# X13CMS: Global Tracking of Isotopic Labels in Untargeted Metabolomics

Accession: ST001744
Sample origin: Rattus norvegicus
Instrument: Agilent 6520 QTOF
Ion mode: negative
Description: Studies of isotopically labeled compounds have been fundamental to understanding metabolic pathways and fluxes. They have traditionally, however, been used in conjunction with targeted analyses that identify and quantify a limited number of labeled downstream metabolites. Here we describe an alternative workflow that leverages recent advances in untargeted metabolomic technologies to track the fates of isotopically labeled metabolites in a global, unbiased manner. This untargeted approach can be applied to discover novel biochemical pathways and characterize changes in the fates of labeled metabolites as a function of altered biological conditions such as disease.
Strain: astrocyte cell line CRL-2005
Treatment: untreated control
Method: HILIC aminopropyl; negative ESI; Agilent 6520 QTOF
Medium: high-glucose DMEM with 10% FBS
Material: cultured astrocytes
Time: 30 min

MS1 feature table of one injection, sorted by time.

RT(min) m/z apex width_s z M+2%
14.96 152.022 9.7e3 33 - -
14.96 216.078 6.3e3 15 - -
14.96 228.043 3.5e3 59 - -
14.98 447.188 3.1e3 17 1 -
14.98 290.067 2.5e3 45 - -
14.98 291.207 2.3e3 39 - -
14.99 279.080 2.9e3 41 - -
14.99 227.102 2.6e3 12 - -
15.01 189.033 4.8e3 17 - -
15.01 220.054 2.8e3 5 - -
15.01 164.034 2.7e3 23 - -
15.04 372.147 2.9e3 24 - -
15.06 330.962 3.3e3 10 - -
15.06 389.115 2.5e3 62 1 -
15.07 134.894 3.8e3 89 - -
15.07 220.053 2.5e3 13 - -
15.07 271.151 2.3e3 18 - -
15.09 74.026 5.9e3 37 - -
15.12 543.012 3.7e3 14 1 -
15.12 564.994 3.3e3 12 - -
15.12 203.080 2.3e3 16 - -
15.14 304.064 6.7e3 34 - -
15.14 251.047 6.2e3 6 - -
15.14 396.016 2.7e3 15 - -
15.15 521.030 4.7e3 13 1 28
15.15 343.969 2.4e3 9 - -
15.17 466.121 6.2e3 13 - -
15.17 286.977 3.0e3 14 - -
15.17 241.061 2.7e3 13 - -
15.17 336.078 2.3e3 19 - -
15.18 352.119 8.3e3 11 - -
15.18 263.068 8.0e3 7 1 -
15.18 499.048 3.8e3 11 1 -
15.20 417.998 7.4e3 16 - -
15.20 174.044 6.9e3 28 - -
15.20 271.078 6.5e3 17 - -
15.20 176.041 6.3e3 32 - -
15.21 287.139 7.0e3 7 2 -
15.21 475.956 3.9e3 16 - -
15.21 477.954 2.3e3 15 - -
15.23 328.960 9.5e3 17 - -
15.23 241.920 8.3e3 6 - -
15.23 386.919 6.8e3 4 - -
15.23 272.116 6.0e3 10 2 -
15.23 446.874 5.6e3 4 - -
15.23 388.917 5.4e3 3 - -
15.23 280.130 5.3e3 8 2 -
15.23 444.877 4.6e3 4 - -
15.23 533.913 2.4e3 4 - -
15.25 150.886 1.1e4 4 - -
15.25 357.837 1.0e4 4 - -
15.25 152.882 1.0e4 5 - -
15.25 299.879 9.2e3 5 - -
15.25 297.882 9.1e3 4 - -
15.25 274.124 9.0e3 10 2 -
15.25 270.797 8.2e3 5 - -
15.25 355.840 7.1e3 4 - -
15.25 210.841 6.3e3 5 - -
15.25 415.795 6.3e3 4 - -
15.25 359.833 5.3e3 4 - -
15.25 208.844 5.3e3 4 - -
15.25 154.880 3.4e3 5 - -
15.25 301.875 3.4e3 4 - -
15.25 272.793 3.2e3 5 - -
15.26 266.803 8.1e3 7 - -
15.26 96.922 7.9e3 8 - -
15.26 332.170 3.5e3 8 2 -
15.26 222.133 3.3e3 22 - -
15.28 172.014 3.0e3 9 - -
15.28 74.962 3.0e3 8 - -
15.28 156.965 2.7e3 6 - -
15.29 296.926 2.3e3 4 - -
15.31 320.970 4.8e3 8 - -
15.31 104.953 4.5e3 7 - -
15.31 145.998 3.5e3 8 - -
15.31 316.888 3.2e3 8 - -
15.31 191.992 2.7e3 8 - -
15.31 396.894 2.6e3 6 - -
15.31 238.969 2.5e3 7 - -
15.31 378.929 2.3e3 4 - -
15.31 478.896 2.3e3 5 - -
15.32 193.053 1.1e4 24 - -
15.32 196.058 8.5e3 13 - -
15.32 271.084 7.1e3 16 - -
15.32 266.961 3.9e3 8 - -
15.32 402.974 3.5e3 9 - -
15.32 314.891 3.5e3 7 - -
15.32 211.063 3.4e3 17 - -
15.32 198.072 3.3e3 5 - -
15.32 642.904 3.2e3 7 - -
15.32 278.062 3.2e3 11 - -
15.32 509.983 3.0e3 6 - -
15.32 562.901 2.6e3 5 - -
15.34 209.003 8.2e3 11 - -
15.34 256.933 6.9e3 10 - -
15.34 348.964 5.2e3 9 - -
15.34 258.930 4.5e3 9 - -
15.34 117.976 4.2e3 18 - -
15.34 430.967 4.2e3 8 - -
15.34 442.065 3.5e3 15 - -
15.34 360.064 3.2e3 10 - -
15.34 212.070 3.0e3 13 - -
15.34 484.977 2.9e3 10 - -
15.34 297.084 2.7e3 11 - -
15.34 591.979 2.6e3 8 - -
15.34 208.069 2.4e3 8 - -
15.36 338.935 1.1e4 11 - -
15.36 263.012 1.0e4 209 - -
15.36 420.938 9.6e3 12 - -
15.36 502.939 8.2e3 14 - -
15.36 340.934 7.9e3 10 - -
15.36 586.947 6.1e3 6 - -
15.36 594.970 4.2e3 10 - -
15.36 512.969 4.1e3 10 - -
15.36 314.126 3.5e3 13 - -
15.36 389.109 2.4e3 11 - -
15.37 427.017 1.0e4 197 - -
15.37 422.938 6.4e3 13 - -
15.37 410.985 5.8e3 189 - -
15.37 591.028 3.4e3 30 - -
15.37 644.915 3.0e3 4 - -
15.37 524.067 2.7e3 13 - -
15.39 831.950 3.4e3 12 - -
15.39 281.980 3.3e3 27 - -
15.39 678.961 2.4e3 8 - -
15.40 574.989 1.1e4 187 - -
15.40 619.015 1.0e4 41 1 -
15.40 509.020 8.1e3 196 - -
15.40 492.987 7.0e3 193 - -
15.40 750.950 5.8e3 7 - -
15.40 341.107 3.0e3 50 - -
15.40 749.948 2.8e3 9 - -
15.42 701.018 9.0e3 45 1 -
15.42 912.958 6.5e3 27 1 -
15.42 803.982 2.5e3 9 - -
15.43 761.969 2.9e3 11 - -
15.43 954.951 2.8e3 7 - -
15.43 321.077 2.8e3 28 - -
15.43 1159.956 2.6e3 6 - -
15.43 688.067 2.4e3 8 - -
15.45 1077.957 3.3e3 11 - -
15.45 926.972 2.8e3 17 - -
15.45 885.984 2.8e3 21 - -
15.45 1323.949 2.4e3 4 - -
15.46 995.959 3.5e3 23 - -
15.46 802.968 3.3e3 21 - -
15.46 801.980 3.2e3 10 - -
15.46 1334.959 2.6e3 5 - -
15.46 1052.968 2.5e3 5 - -
15.46 1118.955 2.5e3 9 - -
15.46 606.069 2.5e3 12 - -
15.46 198.066 2.3e3 4 - -
15.48 755.987 5.2e3 8 - -
15.48 978.486 3.4e3 7 - -
15.48 1022.006 2.5e3 8 - -
15.50 1078.959 3.3e3 28 - -
15.50 926.478 2.6e3 16 - -
15.50 1359.984 2.6e3 4 - -
15.50 940.014 2.3e3 6 - -
15.51 1300.974 2.8e3 5 - -
15.51 1254.474 2.6e3 14 - -
15.51 1311.975 2.3e3 7 - -
15.53 1136.999 3.0e3 5 - -
15.53 1159.969 3.0e3 27 - -
15.53 1284.981 2.7e3 12 - -
15.53 1172.479 2.5e3 12 - -
15.53 1469.973 2.3e3 6 - -
15.53 770.073 2.3e3 14 - -
15.54 963.018 3.2e3 5 - -
15.54 1464.989 2.8e3 8 - -
15.54 1200.961 2.7e3 12 - -
15.54 756.994 2.6e3 17 - -
15.56 1008.477 2.4e3 15 2 -
15.56 1416.973 2.3e3 16 - -
15.56 1487.956 2.3e3 9 - -
15.57 1061.997 2.8e3 14 - -
15.57 940.029 2.8e3 7 - -
15.59 1130.483 2.3e3 7 - -
15.61 1240.967 3.5e3 21 - -
15.61 897.995 3.0e3 16 - -
15.61 1212.476 2.5e3 22 - -
15.61 1389.495 2.4e3 12 - -
15.61 1188.001 2.4e3 11 - -
15.61 1007.485 2.4e3 9 - -
15.62 1428.991 4.0e3 117 - -
15.62 130.085 3.9e3 64 - -
15.62 979.995 2.8e3 14 - -
15.62 801.989 2.7e3 10 - -
15.62 1294.470 2.4e3 18 - -
15.62 1341.995 2.3e3 8 - -
15.64 1224.492 2.9e3 13 - -
15.64 1448.986 2.3e3 10 - -
15.65 821.996 3.9e3 166 - -
15.65 1359.516 2.7e3 22 - -
15.67 1437.997 2.6e3 6 - -
15.67 1351.992 2.4e3 13 - -
15.67 1364.971 2.4e3 22 - -
15.67 1546.995 2.3e3 6 - -
15.68 1510.995 3.1e3 83 - -
15.68 1156.013 2.7e3 8 - -
15.68 1539.996 2.4e3 10 - -
15.70 1522.996 2.8e3 12 - -
15.70 1512.992 2.6e3 12 - -
15.70 130.053 2.6e3 16 - -
15.70 1339.990 2.5e3 23 - -
15.70 1675.991 2.3e3 11 - -
15.71 850.014 5.5e3 96 - -
15.71 1026.017 2.8e3 51 - -
15.71 117.976 2.4e3 6 - -
15.71 1360.528 2.4e3 5 - -
15.71 1215.004 2.3e3 7 - -
15.73 1429.989 4.3e3 122 - -
15.73 986.000 3.9e3 149 - -
15.73 1363.996 3.0e3 70 - -
15.73 1377.985 2.6e3 17 - -
15.73 1389.991 2.5e3 20 - -
15.75 1301.004 4.0e3 82 - -
15.75 1331.012 3.4e3 49 - -
15.75 1260.017 3.1e3 13 - -
15.75 1309.008 3.0e3 73 - -
15.75 1186.008 2.4e3 10 - -
15.75 1211.007 2.3e3 7 - -
15.76 225.024 5.6e3 196 - -
15.76 1019.494 4.8e3 148 - -
15.76 1144.005 3.3e3 95 - -
15.76 1499.989 2.8e3 68 - -
15.76 967.484 2.6e3 28 - -
15.76 963.524 2.3e3 8 - -
15.78 1155.012 6.0e3 90 - -
15.78 1224.496 4.1e3 114 - -
15.78 1266.492 3.3e3 20 - -
15.78 932.516 3.2e3 56 - -
15.78 1371.521 2.7e3 16 2 -
15.78 1265.655 2.6e3 10 3 -
15.78 1536.011 2.3e3 27 - -
15.79 1236.515 4.6e3 101 - -
15.79 1593.995 2.7e3 22 - -
15.79 1366.987 2.4e3 39 - -
15.81 1066.999 8.9e3 146 - -
15.81 1281.012 3.0e3 79 - -
15.81 1295.484 2.8e3 49 - -
15.81 1347.483 2.7e3 13 2 -
15.81 1313.992 2.5e3 17 - -
15.82 1043.533 8.5e3 75 - -
15.82 1085.022 4.8e3 95 - -
15.82 1248.530 4.5e3 87 - -
15.82 1358.999 4.4e3 116 - -
15.82 1249.010 4.0e3 106 - -
15.82 1044.523 3.4e3 69 - -
15.82 1523.002 3.3e3 51 - -
15.82 850.514 2.8e3 25 - -
15.82 1410.001 2.5e3 25 - -
15.84 838.020 1.1e4 117 2 -
15.84 1114.010 7.0e3 105 - -
15.84 1096.018 4.5e3 90 - -
15.84 1289.530 4.3e3 47 - -
15.84 903.999 4.2e3 143 - -
15.84 703.004 3.5e3 54 - -
15.84 880.521 3.2e3 18 - -
15.84 1022.030 3.0e3 22 - -
15.84 1199.018 2.8e3 64 - -
15.84 921.524 2.8e3 65 - -
15.84 1328.000 2.7e3 29 1 -
15.84 1269.999 2.6e3 17 - -
15.84 1445.011 2.4e3 9 - -
15.86 1101.994 8.2e3 142 - -
15.86 1020.992 6.9e3 168 - -
15.86 1137.012 4.6e3 84 - -
15.86 1230.998 4.6e3 97 - -
15.86 839.016 3.7e3 71 - -
15.86 891.514 3.0e3 68 - -
15.86 1465.001 2.9e3 56 - -
15.86 1412.536 2.7e3 24 - -
15.86 773.486 2.7e3 36 - -
15.86 1167.524 2.5e3 30 - -
15.86 1291.022 2.4e3 12 - -
15.87 921.020 5.2e3 110 - -
15.87 973.013 5.1e3 98 - -
15.87 1237.008 5.0e3 101 - -
15.87 1307.507 3.5e3 110 - -
15.87 1494.018 3.3e3 63 - -
15.87 1127.029 3.0e3 24 - -
15.87 973.517 2.9e3 56 - -
15.87 337.233 2.8e3 66 - -
15.87 1137.513 2.6e3 21 - -
15.87 1297.000 2.5e3 29 - -
15.87 1491.996 2.4e3 12 - -
15.87 1459.993 2.4e3 24 - -
15.87 992.518 2.3e3 4 - -
15.89 307.026 1.1e4 186 - -
15.89 881.031 5.9e3 132 - -
15.89 1371.024 5.1e3 91 - -
15.89 1400.002 4.1e3 110 - -
15.89 1142.496 3.7e3 139 - -
15.89 1281.974 3.2e3 146 - -
15.89 1145.018 2.5e3 26 - -
15.89 1473.005 2.5e3 23 - -
15.89 1062.511 2.5e3 12 - -
15.89 1438.006 2.4e3 12 - -
15.90 1113.516 6.4e3 99 - -
15.90 1223.990 5.4e3 133 - -
15.90 1184.997 4.9e3 144 - -
15.90 1511.988 3.5e3 109 - -
15.90 1211.006 2.5e3 16 - -
15.90 1280.002 2.4e3 6 - -
15.90 1503.992 2.4e3 17 - -
15.92 1084.030 1.2e4 82 - -
15.92 949.514 8.2e3 114 - -
15.92 1084.533 7.5e3 75 - -
15.92 1330.529 3.4e3 51 - -
15.92 636.036 2.9e3 100 - -
15.92 1293.003 2.9e3 68 - -
15.92 1354.999 2.8e3 20 - -
15.92 1220.011 2.8e3 48 - -
15.92 1191.008 2.4e3 20 - -
15.93 1072.018 1.2e4 102 1 -
15.93 1166.027 8.2e3 84 - -
15.93 1264.995 8.0e3 128 - -
15.93 991.523 5.4e3 104 - -
15.93 1290.017 4.4e3 98 - -
15.93 1178.014 4.0e3 84 - -
15.93 1318.513 3.6e3 88 2 -
15.93 727.007 3.3e3 50 - -
15.93 1302.007 3.1e3 50 - -
15.93 1348.477 2.8e3 5 - -
15.93 1360.511 2.6e3 9 - -
15.93 1457.001 2.6e3 23 - -
15.95 1113.013 9.6e3 104 - -
15.95 879.529 8.6e3 85 - -
15.95 1154.017 8.5e3 92 - -
15.95 1166.530 5.6e3 79 - -
15.95 785.506 4.1e3 141 - -
15.95 1453.024 4.0e3 69 1 -
15.95 1335.978 3.9e3 139 - -
15.95 1033.026 3.3e3 52 - -
15.95 1260.007 3.2e3 88 - -
15.95 1156.018 3.2e3 80 - -
15.95 1469.986 2.9e3 104 - -
15.95 1400.515 2.9e3 38 - -
15.95 1185.505 2.7e3 8 - -
15.95 1273.671 2.5e3 17 - -
15.95 1319.558 2.4e3 10 - -
15.95 1103.507 2.4e3 17 - -
15.95 591.044 2.3e3 8 - -
15.96 1125.533 6.5e3 77 2 -
15.96 1154.515 5.8e3 95 - -
15.96 809.011 5.0e3 83 - -
15.96 1383.002 3.4e3 77 1 -
15.96 898.002 2.8e3 13 - -
15.96 1197.016 2.8e3 79 - -
15.96 1402.007 2.7e3 49 - -
15.96 1074.518 2.5e3 11 - -
15.96 1255.474 2.5e3 8 - -
15.96 1188.005 2.4e3 12 - -
15.96 1441.546 2.4e3 6 - -
15.96 828.032 2.3e3 12 - -
15.98 1195.517 5.2e3 96 1 -
15.98 938.505 5.0e3 125 - -
15.98 1412.017 3.6e3 81 - -
15.98 1068.001 3.4e3 125 - -
15.98 504.982 3.4e3 10 - -
15.98 718.037 3.4e3 112 - -
15.98 951.030 3.0e3 37 - -
15.98 591.037 2.6e3 16 - -
15.98 1375.002 2.6e3 45 - -
16.00 1032.012 8.2e3 99 2 -
16.00 1072.515 7.2e3 91 - -
16.00 827.011 5.7e3 133 - -
16.00 1014.018 5.5e3 88 - -
16.00 1440.996 3.7e3 109 - -
16.00 1226.003 3.3e3 89 - -
16.00 869.034 2.7e3 29 - -
16.00 1513.001 2.7e3 42 - -
16.00 1246.003 2.6e3 29 1 -
16.01 1207.033 1.2e4 86 - -
16.01 908.513 8.1e3 110 2 -
16.01 1195.010 7.8e3 100 - -
16.01 1141.992 6.3e3 131 - -
16.01 586.975 3.7e3 37 - -
16.01 1278.524 3.4e3 58 2 -
16.01 1535.017 3.3e3 65 - -
16.01 1306.496 3.2e3 85 - -
16.01 1389.504 2.5e3 13 - -
16.01 1339.990 2.4e3 5 - -
16.03 1289.028 8.0e3 90 - -
16.03 932.016 5.5e3 92 - -
16.03 1102.504 4.8e3 128 - -
16.03 1305.987 4.6e3 132 - -
16.03 1183.496 3.8e3 131 2 -
16.03 1074.024 3.4e3 97 - -
16.03 1126.523 3.2e3 43 - -
16.04 1002.534 9.2e3 72 - -
16.04 1318.008 5.1e3 105 - -
16.04 1014.517 3.1e3 60 - -
16.04 1055.518 3.1e3 51 - -
16.04 1546.998 2.5e3 28 - -
16.06 961.532 9.4e3 80 - -
16.06 1031.515 7.6e3 96 - -
16.06 826.508 6.1e3 130 - -
16.06 797.518 5.4e3 77 - -
